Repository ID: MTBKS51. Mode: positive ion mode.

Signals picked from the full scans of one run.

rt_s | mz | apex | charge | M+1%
1036 | 416.314 | 4.6e1 | - | -
1037 | 533.469 | 1.1e2 | - | -
1037 | 478.422 | 1.0e2 | - | -
1037 | 540.542 | 9.6e1 | - | -
1037 | 676.656 | 9.1e1 | - | -
1037 | 595.594 | 8.8e1 | - | -
1037 | 728.634 | 8.8e1 | - | -
1037 | 668.609 | 6.9e1 | - | -
1037 | 511.494 | 6.8e1 | - | -
1037 | 409.356 | 6.8e1 | - | -
1037 | 462.392 | 6.8e1 | - | -
1037 | 336.295 | 5.4e1 | - | -
1037 | 195.122 | 3.8e1 | - | -
1037 | 684.591 | 1.1e2 | - | -
1037 | 338.340 | 1.0e2 | - | -
1037 | 502.413 | 8.5e1 | - | -
1037 | 421.348 | 7.8e1 | - | -
1037 | 460.364 | 6.2e1 | - | -
1037 | 511.401 | 5.6e1 | - | -
1037 | 397.340 | 5.5e1 | - | -
1038 | 526.535 | 9.3e1 | - | -
1038 | 642.584 | 8.0e1 | - | -
1038 | 733.550 | 6.8e1 | - | -
1038 | 363.303 | 3.7e1 | - | -
1038 | 384.347 | 3.4e1 | - | -
1038 | 542.556 | 3.1e1 | - | -
1038 | 537.496 | 1.2e2 | - | -
1038 | 574.523 | 1.2e2 | - | -
1038 | 567.558 | 1.0e2 | - | -
1038 | 480.439 | 9.4e1 | - | -
1039 | 537.504 | 1.2e2 | - | -
1039 | 527.430 | 1.2e2 | - | -
1039 | 513.416 | 1.2e2 | - | -
1039 | 391.292 | 1.1e2 | - | -
1039 | 698.606 | 1.1e2 | - | -
1039 | 583.487 | 9.0e1 | - | -
1039 | 539.526 | 8.0e1 | - | -
1039 | 611.514 | 7.4e1 | - | -
1039 | 756.625 | 6.1e1 | - | -
1039 | 802.638 | 4.0e1 | - | -
1039 | 473.371 | 1.2e2 | - | -
1039 | 585.498 | 1.1e2 | - | -
1039 | 621.598 | 9.2e1 | - | -
1039 | 686.613 | 9.1e1 | - | -
1039 | 313.234 | 7.7e1 | - | -
1039 | 371.282 | 7.5e1 | - | -
1039 | 385.296 | 6.4e1 | - | -
1039 | 486.394 | 6.2e1 | - | -
1039 | 736.544 | 6.1e1 | - | -
1039 | 448.377 | 6.1e1 | - | -
1039 | 426.389 | 5.2e1 | - | -
1039 | 577.393 | 4.9e1 | - | -
1039 | 663.668 | 4.6e1 | - | -
1039 | 368.313 | 4.4e1 | - | -
1040 | 747.549 | 1.0e2 | 1 | 69
1040 | 530.450 | 8.6e1 | - | -
1040 | 490.420 | 8.3e1 | - | -
1040 | 649.638 | 7.3e1 | - | -
1040 | 729.587 | 6.3e1 | - | -
1040 | 715.604 | 6.1e1 | - | -
1040 | 422.362 | 6.0e1 | - | -
1040 | 727.623 | 5.4e1 | - | -
1040 | 406.328 | 4.6e1 | - | -
1040 | 355.287 | 3.9e1 | - | -
1040 | 182.192 | 3.6e1 | - | -
1040 | 685.443 | 1.1e2 | - | -
1040 | 610.617 | 1.0e2 | - | -
1040 | 499.403 | 1.0e2 | - | -
1040 | 544.473 | 8.9e1 | - | -
1040 | 652.658 | 8.2e1 | - | -
1040 | 633.599 | 7.6e1 | - | -
1040 | 669.573 | 7.6e1 | - | -
1040 | 433.347 | 5.6e1 | - | -
1040 | 498.498 | 5.4e1 | - | -
1040 | 495.368 | 4.1e1 | - | -
1040 | 331.207 | 3.5e1 | - | -
1041 | 612.519 | 1.1e2 | - | -
1041 | 461.376 | 1.0e2 | - | -
1041 | 491.432 | 9.6e1 | - | -
1041 | 688.546 | 9.4e1 | - | -
1041 | 553.542 | 8.8e1 | - | -
1041 | 595.604 | 7.1e1 | - | -
1041 | 581.471 | 7.1e1 | - | -
1041 | 536.165 | 5.4e1 | - | -
1041 | 412.380 | 4.6e1 | - | -
1041 | 659.622 | 4.5e1 | - | -
1041 | 555.573 | 3.1e1 | - | -
1041 | 629.541 | 9.6e1 | - | -
1041 | 554.560 | 9.4e1 | - | -
1041 | 477.406 | 9.1e1 | - | -
1041 | 687.595 | 7.5e1 | - | -
1041 | 444.345 | 5.6e1 | - | -
1041 | 460.364 | 5.4e1 | - | -
1041 | 569.579 | 5.0e1 | - | -
1042 | 871.575 | 8.6e1 | - | -
1042 | 732.507 | 7.9e1 | - | -
1042 | 229.141 | 4.1e1 | - | -
1042 | 670.588 | 1.2e2 | - | -
1042 | 391.290 | 1.1e2 | - | -
1042 | 607.581 | 9.9e1 | - | -
